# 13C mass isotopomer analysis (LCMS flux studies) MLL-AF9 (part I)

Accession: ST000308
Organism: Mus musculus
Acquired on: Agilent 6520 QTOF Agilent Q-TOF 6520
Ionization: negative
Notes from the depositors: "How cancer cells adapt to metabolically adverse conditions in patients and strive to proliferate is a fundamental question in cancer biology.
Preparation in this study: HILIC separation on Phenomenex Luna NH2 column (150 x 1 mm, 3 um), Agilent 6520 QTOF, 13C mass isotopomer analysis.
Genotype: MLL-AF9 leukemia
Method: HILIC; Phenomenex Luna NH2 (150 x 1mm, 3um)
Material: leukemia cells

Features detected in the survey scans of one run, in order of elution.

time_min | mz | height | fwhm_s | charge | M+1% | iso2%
14.69 | 159.069 | 1.4e3 | 10 | - | - | -
14.69 | 473.181 | 1.4e3 | 9 | - | - | -
14.69 | 191.056 | 1.4e3 | 10 | - | - | -
14.71 | 422.154 | 5.7e3 | 8 | 1 | 35 | -
14.71 | 452.165 | 5.2e3 | 7 | 1 | 29 | -
14.71 | 88.040 | 4.9e3 | 6 | - | - | -
14.71 | 114.019 | 3.9e3 | 7 | - | - | -
14.71 | 156.029 | 3.7e3 | 8 | - | - | -
14.71 | 246.068 | 1.7e3 | 6 | - | - | -
14.72 | 263.004 | 1.2e3 | 9 | - | - | -
14.74 | 145.095 | 3.3e3 | 30 | - | - | -
14.74 | 160.840 | 1.3e3 | 22 | - | - | -
14.74 | 85.029 | 1.3e3 | 6 | - | - | -
14.74 | 101.025 | 1.2e3 | 6 | - | - | -
14.76 | 760.512 | 2.4e3 | 114 | - | - | -
14.76 | 190.017 | 1.5e3 | 6 | - | - | -
14.76 | 68.051 | 1.3e3 | 6 | - | - | -
14.79 | 131.033 | 3.5e3 | 4 | - | - | -
14.79 | 194.995 | 2.9e3 | 7 | - | - | -
14.79 | 237.990 | 2.1e3 | 13 | - | - | -
14.79 | 197.153 | 1.5e3 | 11 | - | - | -
14.81 | 323.005 | 3.9e3 | 6 | - | - | -
14.81 | 288.043 | 3.1e3 | 4 | - | - | -
14.81 | 465.166 | 1.5e3 | 13 | - | - | -
14.82 | 309.101 | 2.6e3 | 6 | - | - | -
14.84 | 73.028 | 3.8e3 | 11 | - | - | -
14.84 | 138.993 | 2.0e3 | 6 | - | - | -
14.86 | 87.008 | 1.4e3 | 13 | - | - | -
14.89 | 190.972 | 3.3e3 | 9 | - | - | -
14.89 | 192.973 | 2.0e3 | 13 | - | - | -
14.89 | 154.991 | 2.0e3 | 11 | - | - | -
14.89 | 290.980 | 2.0e3 | 8 | - | - | -
14.89 | 72.993 | 1.5e3 | 11 | - | - | -
14.89 | 212.953 | 1.3e3 | 11 | - | - | -
14.91 | 159.009 | 4.1e3 | 10 | 1 | 11 | -
14.92 | 119.034 | 3.7e3 | 109 | - | - | -
14.92 | 173.102 | 1.9e3 | 17 | - | - | -
14.94 | 997.017 | 2.1e3 | 5 | - | - | -
14.94 | 671.097 | 2.0e3 | 8 | 1 | 39 | 65
14.94 | 956.976 | 1.6e3 | 163 | - | - | -
14.94 | 635.123 | 1.4e3 | 9 | - | - | -
14.94 | 617.151 | 1.2e3 | 8 | - | - | -
14.94 | 705.994 | 1.2e3 | 6 | - | - | -
14.96 | 322.044 | 4.9e3 | 10 | - | - | -
14.97 | 547.165 | 1.2e3 | 16 | 1 | 53 | -
14.99 | 162.838 | 1.4e3 | 17 | - | - | -
14.99 | 323.054 | 1.3e3 | 5 | - | - | -
15.01 | 353.072 | 1.2e3 | 13 | - | - | -
15.02 | 197.806 | 1.9e3 | 31 | - | - | -
15.02 | 465.159 | 1.3e3 | 10 | - | - | -
15.02 | 489.268 | 1.2e3 | 13 | - | - | -
15.04 | 315.049 | 3.2e3 | 12 | - | - | -
15.04 | 186.977 | 2.8e3 | 8 | - | - | -
15.04 | 281.027 | 2.3e3 | 6 | - | - | -
15.04 | 151.001 | 1.5e3 | 8 | - | - | -
15.06 | 208.935 | 4.3e3 | 10 | - | - | -
15.06 | 223.027 | 3.9e3 | 8 | - | - | -
15.06 | 316.055 | 2.3e3 | 7 | - | - | -
15.06 | 519.109 | 1.8e3 | 12 | - | - | -
15.06 | 286.911 | 1.4e3 | 5 | - | - | -
15.07 | 348.086 | 3.7e3 | 9 | 1 | 23 | -
15.07 | 314.046 | 2.8e3 | 9 | - | - | -
15.07 | 295.092 | 2.5e3 | 7 | - | - | -
15.07 | 210.932 | 2.1e3 | 10 | - | - | -
15.07 | 617.241 | 1.7e3 | 10 | - | - | -
15.07 | 163.024 | 1.3e3 | 9 | - | - | -
15.07 | 304.062 | 1.2e3 | 4 | - | - | -
15.09 | 253.037 | 5.6e3 | 7 | - | - | -
15.09 | 632.069 | 2.7e3 | 8 | 1 | 41 | 28
15.09 | 318.078 | 2.1e3 | 7 | - | - | -
15.09 | 313.966 | 1.7e3 | 12 | - | - | -
15.09 | 177.035 | 1.4e3 | 9 | - | - | -
15.09 | 220.030 | 1.2e3 | 6 | - | - | -
15.11 | 686.017 | 3.9e3 | 5 | - | - | -
15.11 | 644.028 | 3.6e3 | 8 | - | - | -
15.11 | 688.018 | 1.7e3 | 9 | - | - | -
15.11 | 686.130 | 1.3e3 | 6 | - | - | -
15.11 | 806.129 | 1.3e3 | 10 | 1 | 49 | -
15.12 | 494.045 | 3.6e3 | 8 | 1 | 17 | 24
15.12 | 317.101 | 1.8e3 | 8 | - | - | -
15.12 | 402.995 | 1.5e3 | 10 | - | - | -
15.12 | 199.000 | 1.4e3 | 9 | - | - | -
15.12 | 276.974 | 1.2e3 | 4 | - | - | -
15.12 | 332.915 | 1.2e3 | 16 | - | - | -
15.14 | 384.983 | 4.4e3 | 9 | - | - | -
15.14 | 305.042 | 2.8e3 | 10 | - | - | -
15.14 | 762.029 | 1.8e3 | 6 | - | - | -
15.14 | 272.961 | 1.3e3 | 13 | - | - | -
15.14 | 111.018 | 1.2e3 | 10 | - | - | -
15.16 | 684.051 | 3.9e3 | 8 | - | - | -
15.16 | 213.015 | 3.3e3 | 7 | - | - | -
15.16 | 710.048 | 2.7e3 | 9 | 1 | 40 | 22
15.16 | 195.010 | 2.4e3 | 6 | - | - | -
15.16 | 917.824 | 1.9e3 | 7 | 3 | 149 | -
15.16 | 788.024 | 1.7e3 | 5 | - | - | -
15.16 | 200.985 | 1.2e3 | 6 | - | - | -
15.17 | 591.042 | 2.0e3 | 9 | 1 | 50 | -
15.17 | 726.021 | 1.8e3 | 6 | - | - | -
15.17 | 476.063 | 1.5e3 | 5 | - | - | -
15.17 | 283.026 | 1.4e3 | 8 | - | - | -
